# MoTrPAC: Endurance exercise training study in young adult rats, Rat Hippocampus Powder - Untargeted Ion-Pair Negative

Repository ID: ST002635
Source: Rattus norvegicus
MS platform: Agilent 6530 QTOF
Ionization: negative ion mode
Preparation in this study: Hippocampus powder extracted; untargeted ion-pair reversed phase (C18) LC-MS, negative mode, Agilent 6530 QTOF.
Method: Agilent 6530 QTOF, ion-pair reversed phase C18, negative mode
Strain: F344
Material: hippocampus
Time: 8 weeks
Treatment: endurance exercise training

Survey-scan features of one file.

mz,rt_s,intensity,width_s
821.433,928,1.5e3,7
566.351,928,1.4e3,7
556.312,928,1.3e3,6
930.582,928,1.3e3,8
579.190,928,1.1e3,5
677.456,929,4.4e3,5
655.473,929,3.7e3,4
497.189,929,3.0e3,5
509.147,929,1.6e3,3
667.354,929,1.3e3,12
1120.666,929,1.1e3,4
573.243,929,1.1e3,5
769.276,930,3.5e3,6
253.218,930,3.4e3,7
854.252,930,3.0e3,6
335.220,930,1.9e3,9
984.149,930,1.5e3,7
544.283,931,2.4e3,7
939.232,931,2.3e3,6
681.324,931,2.1e3,6
725.325,931,1.3e3,8
678.396,931,1.2e3,17
1109.187,931,1.0e3,7
447.252,931,1.0e3,10
640.347,932,4.6e3,8
521.261,932,3.8e3,7
518.288,932,2.0e3,6
483.298,932,1.3e3,7
606.238,933,2.7e3,7
909.559,933,2.7e3,6
776.193,933,2.2e3,8
691.216,933,2.2e3,6
861.173,933,1.7e3,5
579.437,933,1.6e3,4
738.429,933,1.5e3,7
906.582,933,1.5e3,5
1031.128,933,1.4e3,6
608.325,933,1.4e3,7
643.237,933,1.2e3,5
555.191,934,4.8e3,7
485.143,934,4.1e3,8
549.243,934,3.4e3,8
793.461,934,2.3e3,6
726.388,934,2.2e3,6
634.219,934,2.2e3,8
946.148,934,1.8e3,8
637.193,934,1.8e3,7
486.879,934,1.7e3,11
881.413,934,1.6e3,5
762.506,934,1.6e3,6
925.539,934,1.5e3,7
231.942,934,1.3e3,9
1049.840,934,1.1e3,8
690.397,934,1.1e3,7
880.567,934,1.1e3,4
799.411,935,4.4e3,6
558.260,935,4.0e3,5
558.165,935,3.6e3,7
1040.656,935,3.1e3,6
1037.678,935,2.2e3,4
640.169,935,1.9e3,7
643.145,935,1.7e3,6
782.571,935,1.5e3,6
883.544,935,1.5e3,7
471.262,935,1.5e3,19
884.392,935,1.4e3,5
801.214,935,1.3e3,10
886.193,935,1.3e3,5
631.255,936,2.8e3,7
541.327,936,2.1e3,11
716.234,936,2.0e3,8
971.866,936,1.5e3,10
542.321,936,1.1e3,8
538.348,936,1.1e3,14
609.277,937,3.6e3,8
390.269,937,3.4e3,6
511.305,937,3.0e3,7
339.204,937,1.8e3,7
546.290,937,1.6e3,8
609.350,937,1.3e3,11
707.393,937,1.2e3,13
520.313,937,1.1e3,14
571.337,938,4.3e3,10
873.501,938,1.9e3,8
512.308,938,1.8e3,5
983.648,938,1.7e3,6
812.586,938,1.3e3,6
939.518,938,1.1e3,31
1032.564,939,3.7e3,6
947.587,939,2.9e3,6
957.634,939,1.6e3,6
606.377,939,1.0e3,7
714.257,939,1.0e3,9
605.455,940,4.7e3,6
925.605,940,3.9e3,6
364.211,940,3.6e3,7
629.281,940,3.0e3,6
1117.543,940,2.7e3,6
568.357,940,2.5e3,14
443.239,940,1.1e3,6
361.236,941,2.7e3,6
711.283,941,1.7e3,5
433.285,941,1.4e3,6
241.217,941,1.2e3,7
572.334,942,1.7e3,12
438.298,942,1.3e3,6
652.320,942,1.2e3,6
923.526,942,1.2e3,30
564.367,943,2.8e3,10
634.337,943,2.2e3,9
439.304,943,1.1e3,6
634.268,943,1.1e3,10
737.296,943,1.0e3,6
626.346,944,2.6e3,6
390.304,944,1.1e3,5
480.309,945,3.9e3,8
565.287,945,1.2e3,6
543.341,946,4.8e3,9
805.439,946,3.5e3,6
627.434,946,2.2e3,7
952.402,947,2.0e3,8
491.323,947,1.2e3,15
584.377,947,1.0e3,7
844.493,947,1.0e3,10
755.307,948,2.9e3,8
540.367,948,2.6e3,9
587.359,948,1.5e3,8
883.250,948,1.4e3,9
494.328,948,1.4e3,9
597.359,948,1.2e3,13
947.523,948,1.1e3,12
464.312,949,3.3e3,5
415.307,949,2.9e3,5
1124.206,949,1.2e3,15
525.294,950,2.5e3,7
329.249,952,4.8e3,6
596.359,952,1.6e3,10
907.526,952,1.5e3,8
739.310,952,1.4e3,5
569.358,953,4.4e3,9
566.382,953,2.2e3,11
877.499,953,1.8e3,8
1032.368,953,1.8e3,7
904.551,953,1.3e3,11
886.572,953,1.1e3,21
824.290,954,1.2e3,6
496.307,954,1.1e3,23
305.249,955,4.1e3,5
596.352,955,1.9e3,12
387.250,955,1.1e3,5
610.373,956,1.4e3,13
702.401,956,1.1e3,10
567.382,956,1.1e3,10
566.099,956,1.1e3,14
820.220,957,4.7e3,7
990.174,957,4.1e3,6
905.197,957,4.0e3,6
552.352,957,3.5e3,7
1075.153,957,3.0e3,6
574.332,957,2.2e3,10
715.416,957,2.2e3,10
701.401,957,1.5e3,9
1012.183,957,1.4e3,7
712.441,957,1.3e3,8
744.289,957,1.1e3,9
800.391,957,1.0e3,8
1077.146,957,1.0e3,8
562.313,958,3.7e3,7
1160.130,958,2.6e3,6
415.307,958,2.3e3,7
562.359,958,2.2e3,8
644.319,958,2.0e3,5
647.292,958,1.4e3,6
747.418,958,1.0e3,5
283.264,959,2.3e3,11
1003.673,960,3.2e3,6
1173.627,960,1.8e3,6
1088.650,960,1.8e3,6
1051.518,960,1.2e3,13
1193.693,961,3.8e3,8
1181.198,961,2.5e3,11
789.444,961,1.3e3,7
834.334,961,1.3e3,9
834.529,961,1.1e3,11
1105.743,961,1.1e3,7
143.992,962,2.4e3,6
506.326,962,2.4e3,10
749.359,962,1.8e3,8
746.382,962,1.4e3,7
592.169,962,1.0e3,9
425.189,963,4.1e3,8
860.601,963,3.5e3,6
618.433,963,3.2e3,7
863.574,963,3.2e3,8
501.243,963,2.9e3,9
837.309,963,2.0e3,8
948.552,963,1.9e3,6
586.532,963,1.6e3,8
923.865,963,1.5e3,8
611.526,963,1.0e3,4
